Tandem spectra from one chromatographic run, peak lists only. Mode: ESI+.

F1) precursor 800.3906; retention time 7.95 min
5–30 %: 797.940 508.088. > 30 %: 800.395.

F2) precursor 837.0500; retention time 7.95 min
5–30 %: 428.017 326.160 232.092. > 30 %: 348.077 348.059.

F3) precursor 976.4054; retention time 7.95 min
5–30 %: 894.407 848.399 814.354 548.259 204.080. > 30 %: 976.411.

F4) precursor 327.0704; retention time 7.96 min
5–30 %: 215.036 212.058 195.084 115.063 115.055 112.054. > 30 %: 153.067 98.984 98.036 97.027.

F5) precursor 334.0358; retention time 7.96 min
5–30 %: 188.048 159.073 136.056 102.051 84.076 76.034. > 30 %: 142.061 142.051 130.048 84.046.

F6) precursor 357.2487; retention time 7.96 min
> 30 %: 229.144 224.125 142.094 136.062 129.101 127.124 97.017 84.074 72.075 70.064.

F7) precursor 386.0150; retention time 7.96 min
> 30 %: 306.062 306.045 288.043 190.061 174.036 162.069 134.026 120.959 119.009 112.048.

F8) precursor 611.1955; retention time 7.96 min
5–30 %: 356.090 356.059 355.089 308.096 286.107 221.080 86.097 70.062. > 30 %: 611.198 184.074.

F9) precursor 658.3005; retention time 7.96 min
> 30 %: 640.355 640.308 459.271 428.035 136.061 89.051 70.060.

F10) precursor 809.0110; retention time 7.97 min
5–30 %: 484.984 292.991 292.979 274.975 72.076. > 30 %: 809.014 484.968 405.025 307.034 97.028.

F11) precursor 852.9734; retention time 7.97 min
5–30 %: 529.176 528.969 528.953 528.930 449.011 448.931 426.989 266.180. > 30 %: 852.982 448.973.

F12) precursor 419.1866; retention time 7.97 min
5–30 %: 113.073 102.057. > 30 %: 402.173 304.150 181.057 175.120 158.087 136.062 115.093 72.083.

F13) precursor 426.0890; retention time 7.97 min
5–30 %: 408.093 239.060 197.056 196.074 187.068 186.095 114.052 97.027. > 30 %: 214.089 136.056.

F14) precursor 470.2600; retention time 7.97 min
5–30 %: 341.118 337.236 337.213 330.930 314.969. > 30 %: 84.082.

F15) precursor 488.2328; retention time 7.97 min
> 30 %: 470.243 470.182 244.156 244.147 233.032 147.113 129.104 70.069.

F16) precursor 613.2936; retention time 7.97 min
> 30 %: 498.278 427.956 355.044 136.057 129.105 70.063.

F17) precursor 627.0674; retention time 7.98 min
5–30 %: 520.285 185.067. > 30 %: 223.080.

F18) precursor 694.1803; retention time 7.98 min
5–30 %: 565.094 532.352 490.081 436.082 227.101 70.060. > 30 %: 694.186 694.171 619.120 565.117.

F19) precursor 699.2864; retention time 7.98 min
> 30 %: 681.229 70.062.

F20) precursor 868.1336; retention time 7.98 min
5–30 %: 242.114. > 30 %: 459.123 428.084 428.067 428.046 428.023 410.046 374.168 361.144 317.145.

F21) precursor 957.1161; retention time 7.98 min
5–30 %: 846.117 846.039 788.118 692.037 692.007 112.053. > 30 %: 846.092 806.082 788.075 612.073.

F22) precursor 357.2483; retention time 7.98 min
> 30 %: 229.147 224.152 224.137 179.117 168.083 142.077 84.085 84.076 72.081 70.062.

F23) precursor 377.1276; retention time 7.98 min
> 30 %: 244.103 216.109 185.055 181.061 165.112 148.089 147.116 129.104 87.053 84.079.

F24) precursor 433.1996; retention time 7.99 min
5–30 %: 241.072 231.093 181.102 158.082 120.088 114.042 98.980. > 30 %: 433.202 304.158 175.120.

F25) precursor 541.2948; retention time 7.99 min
5–30 %: 297.177 211.018 133.084. > 30 %: 541.292 505.263 466.102 442.972 442.943 315.199 70.066.

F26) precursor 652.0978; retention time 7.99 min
5–30 %: 607.330 541.053 330.064 177.108 152.052 70.062. > 30 %: 541.014 448.988 136.067 136.053.

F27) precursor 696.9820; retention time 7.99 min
5–30 %: 136.057 72.076 70.059. > 30 %: 696.988 664.658 405.008 404.988 292.989 274.966 97.031.

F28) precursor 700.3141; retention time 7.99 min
> 30 %: 700.305 682.319 332.156 70.068.

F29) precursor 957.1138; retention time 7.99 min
5–30 %: 846.052 788.111 788.071 788.036 612.112 612.087 612.066. > 30 %: 957.121 806.102 806.070.

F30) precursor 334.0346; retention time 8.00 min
> 30 %: 200.034 172.045 170.042 168.061 154.034 142.047 130.054 97.028 84.043 69.032.

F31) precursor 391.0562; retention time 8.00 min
> 30 %: 193.068 179.040 172.047 162.019 154.025 149.028 149.018 128.016 97.035 76.025.

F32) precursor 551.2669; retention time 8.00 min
5–30 %: 147.133 147.118 147.108 129.102 126.053. > 30 %: 431.227 348.211 348.185 243.140 226.115.

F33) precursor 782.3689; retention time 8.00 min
> 30 %: 782.362 417.188 137.064 120.078.

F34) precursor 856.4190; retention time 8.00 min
5–30 %: 452.003 312.103 276.118 244.101 229.115 136.062 84.038 72.084 70.064. > 30 %: 856.412.

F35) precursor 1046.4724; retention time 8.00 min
> 30 %: 1044.776 856.433 184.078.

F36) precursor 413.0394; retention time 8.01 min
> 30 %: 398.285 349.235 333.702 192.984 154.098 152.021 130.054 88.013 71.057 70.066.

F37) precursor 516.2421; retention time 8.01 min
> 30 %: 401.213 212.085 175.117 70.061.

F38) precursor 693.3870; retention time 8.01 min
> 30 %: 693.379 572.235 572.175 542.028 531.344 501.175 473.182 388.098 86.092 70.062.

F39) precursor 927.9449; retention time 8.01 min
5–30 %: 404.174 371.144 333.145 262.090 243.094 136.066. > 30 %: 927.950 500.203 333.127 258.097.

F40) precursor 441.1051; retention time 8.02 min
> 30 %: 343.179 343.057 241.087 231.040 202.062 179.055 151.094 126.058 70.059.

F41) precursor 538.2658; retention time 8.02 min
> 30 %: 465.171 247.067 246.176 245.075 147.062 102.051 97.021 84.042 72.080 70.068.

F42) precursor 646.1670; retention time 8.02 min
> 30 %: 421.086 355.073 274.095 274.079 256.083 238.070 226.064 136.067 120.075 70.061.

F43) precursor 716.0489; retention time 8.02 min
> 30 %: 618.047 410.043 405.005 136.062 97.020 86.095.

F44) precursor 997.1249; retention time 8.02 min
5–30 %: 845.995 843.373 426.992 152.049. > 30 %: 997.131 846.097 846.052.

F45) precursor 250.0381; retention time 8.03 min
5–30 %: 86.990 84.040 58.994. > 30 %: 186.028 158.031 140.021 112.019 104.999 100.038 97.024.

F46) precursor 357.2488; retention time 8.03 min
5–30 %: 229.166 152.071 142.091 142.081 129.099 124.070 84.083. > 30 %: 357.253 72.084 70.067.

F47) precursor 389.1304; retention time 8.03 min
5–30 %: 371.117 273.140 255.134 147.113 130.083 111.039 96.043 84.080. > 30 %: 225.127 128.073.

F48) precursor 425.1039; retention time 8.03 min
> 30 %: 266.056 225.098 197.107 168.081 136.059 122.073 114.060 97.030 97.024 84.052.

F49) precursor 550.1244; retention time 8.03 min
> 30 %: 475.092 421.074 243.042 235.012 231.055 231.037 177.041 177.030 130.038 70.064.

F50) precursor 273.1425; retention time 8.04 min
> 30 %: 139.036 98.988 84.074 72.078 70.063.

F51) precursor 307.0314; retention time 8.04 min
> 30 %: 243.046 243.033 215.042 186.024 158.036 140.020 116.010 112.019 97.028 84.043.

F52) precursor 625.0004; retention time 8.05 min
5–30 %: 449.018 336.950 186.078 175.105 136.066 70.059. > 30 %: 624.994 448.982 369.003 204.089.

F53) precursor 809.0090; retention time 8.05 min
5–30 %: 484.978 484.956 372.930 307.034 292.987 227.069. > 30 %: 405.039 405.013 274.970 97.024.

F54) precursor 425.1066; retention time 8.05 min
5–30 %: 284.069 230.073 223.078 197.107 168.071 100.054 96.043 44.047. > 30 %: 225.096 84.060.

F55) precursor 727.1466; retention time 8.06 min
5–30 %: 147.067 130.092. > 30 %: 147.111 130.083.

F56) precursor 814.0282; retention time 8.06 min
5–30 %: 232.098 136.064 136.053. > 30 %: 814.026 507.990 490.023 489.991 489.967 428.026 348.062.

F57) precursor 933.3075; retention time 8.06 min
5–30 %: 930.460 529.978 426.014 352.098 332.143 224.068. > 30 %: 933.295.

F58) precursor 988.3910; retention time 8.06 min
≤ 5 %: 985.345 962.397 767.310 613.246 602.233 516.197 473.231 473.210 387.133. > 30 %: 988.400.

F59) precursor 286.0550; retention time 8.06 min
> 30 %: 209.006 166.051 111.078 86.093 84.042 70.067.

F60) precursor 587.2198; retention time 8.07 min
5–30 %: 391.149 258.126 204.088 184.074. > 30 %: 180.086.

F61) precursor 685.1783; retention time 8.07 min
5–30 %: 610.169 610.121 556.144 556.104 481.107 355.078 86.097 70.060. > 30 %: 685.174 556.120.

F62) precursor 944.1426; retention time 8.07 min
5–30 %: 419.130 330.074 330.046. > 30 %: 926.139 535.147 517.123 437.177 437.138 335.100 335.074.

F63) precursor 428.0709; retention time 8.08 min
≤ 5 %: 298.059. 5–30 %: 348.067 299.060 236.021 232.046 231.041 178.035 177.031 130.054. > 30 %: 136.059.

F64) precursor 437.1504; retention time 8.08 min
> 30 %: 335.108 259.113 184.099 177.039 159.062 159.055 136.066 131.040 116.072 114.035.

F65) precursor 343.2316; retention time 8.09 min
> 30 %: 263.142 262.903 221.137 176.090 158.091 128.074 100.075 84.082 72.078 70.061.

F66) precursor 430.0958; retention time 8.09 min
5–30 %: 94.012 86.101 74.022 70.063. > 30 %: 350.073 348.083 301.051 177.032 136.064 130.044.

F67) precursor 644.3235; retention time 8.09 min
5–30 %: 387.183 329.182 184.076 97.027 86.093 70.063. > 30 %: 644.326 180.088 152.059 136.064.

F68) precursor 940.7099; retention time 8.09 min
> 30 %: 903.393 903.343 546.204 501.279 501.250 417.162 417.136 337.195 328.104 86.097.

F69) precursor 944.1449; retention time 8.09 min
≤ 5 %: 428.020 419.127 335.103 335.079 330.047. 5–30 %: 535.134 517.114 437.150 437.130. > 30 %: 944.140.

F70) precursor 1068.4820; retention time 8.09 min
5–30 %: 1068.767 1068.615 1068.565 1068.358 1068.331 1068.294 1068.239. > 30 %: 1068.491 1068.441.

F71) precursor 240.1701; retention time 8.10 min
> 30 %: 240.174 98.979 70.066 58.066.

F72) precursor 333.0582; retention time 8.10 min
5–30 %: 137.059 136.933 106.018 98.981 97.026 85.025 84.082 80.043. > 30 %: 136.067 123.055.

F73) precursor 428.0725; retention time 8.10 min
≤ 5 %: 235.029 231.048. 5–30 %: 348.072 298.045 232.040 178.039 177.033 131.057 130.052. > 30 %: 136.059.

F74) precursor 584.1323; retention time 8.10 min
> 30 %: 509.102 509.077 455.106 455.073 362.039 305.019 277.046 235.023 177.028 97.028.

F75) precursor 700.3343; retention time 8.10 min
> 30 %: 698.135 683.340 683.304 624.776 199.103 126.055 72.076.

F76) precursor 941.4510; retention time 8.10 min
5–30 %: 841.757 835.734 775.350 602.350 558.294 546.171 417.142 337.190 233.135. > 30 %: 941.439.

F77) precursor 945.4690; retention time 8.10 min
> 30 %: 941.780 941.452 941.409 933.514 889.681 835.413 777.307 438.141 335.090 86.091.

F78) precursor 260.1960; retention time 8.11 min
5–30 %: 200.921 171.154 136.941 104.103 98.983 72.043 42.036. > 30 %: 144.101 100.073 84.079.

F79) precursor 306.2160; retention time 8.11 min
> 30 %: 84.079 76.036 58.064.

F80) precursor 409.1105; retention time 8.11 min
5–30 %: 288.062 288.048 181.057 136.092 134.080 134.063 84.048. > 30 %: 197.113 197.099 136.085.

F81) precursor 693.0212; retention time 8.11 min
5–30 %: 595.030 465.010 289.002 152.055 136.067 97.020 70.062. > 30 %: 693.013 307.032 289.033.

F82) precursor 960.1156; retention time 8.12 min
> 30 %: 942.163 942.112 942.082 807.012 636.109 556.114 330.064 136.061.

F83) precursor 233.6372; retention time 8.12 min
5–30 %: 80.052 78.039 78.031 59.000 58.062 56.050. > 30 %: 162.094 161.082 123.059 84.084.

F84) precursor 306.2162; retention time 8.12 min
> 30 %: 186.078 130.056 128.111 98.984 97.023 88.081 84.044 72.082 70.061 58.062.

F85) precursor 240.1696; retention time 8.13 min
> 30 %: 195.119 168.094 84.088 84.083 58.062.

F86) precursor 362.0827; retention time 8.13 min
5–30 %: 72.056 61.008. > 30 %: 212.066 210.076 150.071 84.044.

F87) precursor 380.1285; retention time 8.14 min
> 30 %: 293.087 261.122 259.109 184.099 159.053 151.979 147.024 138.058 130.025 74.020.

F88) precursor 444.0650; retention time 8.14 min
5–30 %: 380.145 380.123 292.085 278.073 261.126 259.100 184.068 97.027. > 30 %: 152.059 136.061.

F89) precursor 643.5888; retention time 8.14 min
5–30 %: 545.948 542.077 432.012 112.056 97.024 86.092 70.063. > 30 %: 152.057 136.062 112.044.

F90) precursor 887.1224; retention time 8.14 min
5–30 %: 478.082 428.049 428.014 341.089 330.044. > 30 %: 478.113 460.105 428.035 380.128 278.071.

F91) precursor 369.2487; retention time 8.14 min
≤ 5 %: 324.196 258.185 213.122 144.108 128.111 116.113. 5–30 %: 241.150 84.083 58.065. > 30 %: 369.251.

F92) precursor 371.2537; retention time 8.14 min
5–30 %: 369.240 242.153 242.024 202.066 151.979 120.017 117.107 85.084 84.080. > 30 %: 371.257.

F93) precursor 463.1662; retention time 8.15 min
5–30 %: 271.081 241.083 187.079 142.051. > 30 %: 259.089 259.073 205.081 205.073 187.066 130.046.

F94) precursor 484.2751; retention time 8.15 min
≤ 5 %: 369.248 355.078 235.021 177.035 84.083 58.064. 5–30 %: 351.236. > 30 %: 484.278.

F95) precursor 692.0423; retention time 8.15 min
5–30 %: 593.927 464.992 386.005 288.043 184.072 120.075 86.093. > 30 %: 692.037 306.053 112.050.

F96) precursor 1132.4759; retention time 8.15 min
≤ 5 %: 1132.834 1132.772 1132.323 1132.271 1132.087. 5–30 %: 1132.905 1132.706 1132.588. > 30 %: 1132.460.

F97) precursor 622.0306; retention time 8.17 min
5–30 %: 622.036 604.031 410.040 410.014 369.262 232.081 97.028 70.062. > 30 %: 507.999 136.057.

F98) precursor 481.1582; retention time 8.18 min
5–30 %: 463.128 352.119 334.111 289.089 265.042 247.074 56.047. > 30 %: 223.080 199.075 134.033.

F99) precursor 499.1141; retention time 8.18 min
5–30 %: 370.089 352.053 231.035 206.047 199.071 151.985 70.060. > 30 %: 370.062 241.035 231.044.

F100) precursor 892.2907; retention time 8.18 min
≤ 5 %: 708.223 698.373 698.344 528.188 354.166 281.067 184.069 147.115 86.099. > 30 %: 892.291.

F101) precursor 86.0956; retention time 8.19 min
> 30 %: 56.050.

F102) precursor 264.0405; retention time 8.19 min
≤ 5 %: 84.078 60.077 56.050. 5–30 %: 166.062 125.005 98.062 60.084. > 30 %: 186.966 184.078 86.095.

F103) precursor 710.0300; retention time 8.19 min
> 30 %: 427.007 426.980 314.967 306.046 306.026 296.950 184.072 183.149 133.055 70.065.

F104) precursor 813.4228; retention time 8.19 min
5–30 %: 173.086 70.061. > 30 %: 813.413 770.666 770.635 770.424 770.397 770.159 184.074 86.093.

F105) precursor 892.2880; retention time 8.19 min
≤ 5 %: 889.519 889.435 770.409 698.407 698.347 386.053 367.140 72.077 70.066. > 30 %: 892.283.

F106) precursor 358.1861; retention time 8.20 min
≤ 5 %: 218.923 136.062 125.002 72.078. 5–30 %: 175.120 86.097. > 30 %: 184.074.

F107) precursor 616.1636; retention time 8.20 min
5–30 %: 541.155 541.129 486.135 70.062. > 30 %: 616.172 598.167 487.115 358.095 358.066 357.067.

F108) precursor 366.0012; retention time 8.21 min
5–30 %: 130.049 127.038 126.058 84.046. > 30 %: 306.943 268.091 268.073 138.058 138.046 86.099.

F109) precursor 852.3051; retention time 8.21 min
5–30 %: 690.263 528.210 528.190 367.150 366.141 204.080 138.048. > 30 %: 852.313 184.074 104.108.

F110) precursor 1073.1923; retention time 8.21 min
≤ 5 %: 1069.860 1055.194 944.170 944.149 944.114 566.210 566.164 464.132. 5–30 %: 646.167. > 30 %: 1073.205.

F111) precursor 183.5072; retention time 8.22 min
5–30 %: 166.067 104.110 80.972 60.080 56.048 45.035. > 30 %: 125.002 98.984 86.099 71.071.

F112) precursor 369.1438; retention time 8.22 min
5–30 %: 296.189 185.076 144.098 128.105 104.110 58.064. > 30 %: 241.152 186.078 184.078 84.079.

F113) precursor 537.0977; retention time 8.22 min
5–30 %: 508.012 428.035 410.057 410.014 293.109 293.087 177.035. > 30 %: 437.156 437.136 136.061.

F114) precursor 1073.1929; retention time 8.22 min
≤ 5 %: 944.183 944.110 646.132 566.207 464.114. 5–30 %: 944.136 646.160 566.187 464.138. > 30 %: 1073.191.

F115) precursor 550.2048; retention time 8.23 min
≤ 5 %: 287.168 198.091 86.096. > 30 %: 367.140 184.072 104.104.

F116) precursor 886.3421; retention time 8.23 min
> 30 %: 861.890 854.045 443.227 367.156 367.126 314.162 213.134 184.070 104.111 86.099.

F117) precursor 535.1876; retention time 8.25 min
5–30 %: 352.031 277.120 259.077 130.047. > 30 %: 535.192 406.142 277.104 277.090 184.076 148.055.

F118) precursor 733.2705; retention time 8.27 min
≤ 5 %: 381.156. 5–30 %: 287.170 124.998 104.107 86.093. > 30 %: 550.204 367.142 184.074.

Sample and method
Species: Homo sapiens
MS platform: ABI Sciex 6600 TripleTOF
Sample: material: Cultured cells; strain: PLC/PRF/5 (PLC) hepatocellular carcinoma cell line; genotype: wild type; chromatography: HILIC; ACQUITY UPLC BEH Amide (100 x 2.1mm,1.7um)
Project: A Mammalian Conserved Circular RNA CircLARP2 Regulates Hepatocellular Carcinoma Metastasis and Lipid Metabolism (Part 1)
